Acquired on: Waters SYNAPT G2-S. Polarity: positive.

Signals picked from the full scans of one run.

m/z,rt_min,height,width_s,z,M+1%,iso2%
440.209,4.91,5.4e2,11,-,-,-
384.137,4.91,4.5e2,11,-,-,-
439.703,4.93,5.8e2,10,-,-,-
371.236,4.93,5.4e2,7,-,-,-
352.150,4.93,4.5e2,22,-,-,-
251.150,4.95,3.2e3,9,1,15,26
266.138,4.95,2.3e3,39,-,-,-
259.105,4.95,2.3e3,13,1,14,-
405.197,4.95,8.4e2,39,-,-,-
161.096,4.95,7.1e2,20,-,-,-
528.227,4.95,5.4e2,9,-,-,-
363.128,4.95,4.9e2,14,-,-,-
237.123,4.96,6.6e3,11,1,19,-
282.132,4.96,3.8e3,5,-,-,-
136.076,4.96,3.4e3,6,1,10,-
506.246,4.96,1.0e3,9,-,-,-
339.164,4.96,9.4e2,22,-,-,-
150.078,4.96,8.9e2,7,-,-,-
330.167,4.96,6.4e2,14,-,-,-
304.142,4.96,5.2e2,11,-,-,-
365.191,4.96,5.2e2,19,-,-,-
409.173,4.96,4.5e2,15,-,-,-
440.250,4.98,1.5e3,29,-,-,-
224.121,4.98,9.1e2,7,-,-,-
304.100,4.98,4.5e2,9,-,-,-
384.173,4.98,4.5e2,10,-,-,-
410.200,5.00,1.1e3,8,-,-,-
447.209,5.00,4.8e2,13,-,-,-
419.205,5.00,4.6e2,8,-,-,-
388.219,5.02,1.2e3,11,-,-,-
368.146,5.02,9.2e2,12,-,-,-
347.190,5.02,8.9e2,12,-,-,-
390.127,5.02,6.6e2,11,-,-,-
137.046,5.02,6.4e2,15,-,-,-
267.075,5.02,6.0e2,15,-,-,-
317.182,5.02,5.0e2,13,-,-,-
361.198,5.03,6.0e3,8,1,27,-
372.116,5.03,2.0e3,24,1,32,-
130.064,5.03,8.3e2,12,-,-,-
489.228,5.03,8.3e2,7,-,-,-
350.136,5.03,6.2e2,21,-,-,-
341.151,5.03,5.1e2,20,-,-,-
273.059,5.03,4.8e2,8,-,-,-
286.176,5.05,1.1e3,12,-,-,-
358.198,5.05,8.3e2,7,-,-,-
247.117,5.05,7.0e2,16,-,-,-
228.134,5.05,5.0e2,11,-,-,-
326.132,5.07,2.4e3,9,1,16,-
441.253,5.07,5.0e2,14,-,-,-
455.176,5.07,4.8e2,16,-,-,-
369.212,5.07,4.4e2,15,-,-,-
201.123,5.10,3.4e3,12,-,-,-
308.171,5.10,3.0e3,7,1,16,-
257.090,5.10,7.7e2,10,-,-,-
396.183,5.10,6.7e2,19,-,-,-
251.125,5.10,6.1e2,12,-,-,-
404.192,5.10,5.8e2,9,-,-,-
432.215,5.10,5.5e2,13,-,-,-
359.022,5.10,4.8e2,6,-,-,-
485.051,5.10,4.5e2,19,-,-,-
340.148,5.11,3.5e3,12,-,-,-
316.186,5.11,2.5e3,11,-,-,-
229.118,5.11,1.1e3,11,-,-,-
342.163,5.11,9.9e2,5,-,-,-
194.118,5.11,9.6e2,92,-,-,-
173.128,5.11,7.4e2,23,-,-,-
427.179,5.11,6.0e2,39,-,-,-
532.274,5.11,5.8e2,7,-,-,-
402.236,5.11,5.7e2,10,-,-,-
103.054,5.11,5.6e2,13,-,-,-
343.197,5.11,5.4e2,8,-,-,-
408.195,5.11,4.8e2,24,-,-,-
250.116,5.13,4.9e3,14,-,-,-
398.153,5.13,2.3e3,8,-,-,-
497.271,5.13,9.1e2,8,-,-,-
281.150,5.13,8.6e2,15,-,-,-
414.255,5.13,4.4e2,10,-,-,-
235.108,5.15,1.8e3,22,-,-,-
176.071,5.15,1.3e3,85,-,-,-
376.170,5.15,1.1e3,8,-,-,-
268.128,5.15,1.1e3,13,-,-,-
317.185,5.15,8.0e2,14,-,-,-
392.792,5.15,6.8e2,21,-,-,-
398.201,5.15,5.9e2,11,-,-,-
294.824,5.15,5.5e2,18,-,-,-
244.130,5.15,4.9e2,17,-,-,-
395.156,5.15,4.5e2,8,-,-,-
423.191,5.15,4.5e2,18,-,-,-
282.116,5.15,4.4e2,9,-,-,-
390.187,5.16,4.4e3,7,-,-,-
317.495,5.16,2.1e3,5,3,33,-
426.203,5.16,1.6e3,5,-,-,-
475.737,5.16,1.5e3,6,2,70,-
268.126,5.16,1.0e3,9,-,-,-
431.214,5.16,8.4e2,11,-,-,-
430.172,5.16,7.8e2,9,-,-,-
472.253,5.16,7.6e2,9,-,-,-
177.948,5.16,6.7e2,64,-,-,-
232.154,5.18,5.6e3,9,1,16,-
442.236,5.18,1.4e3,6,2,41,-
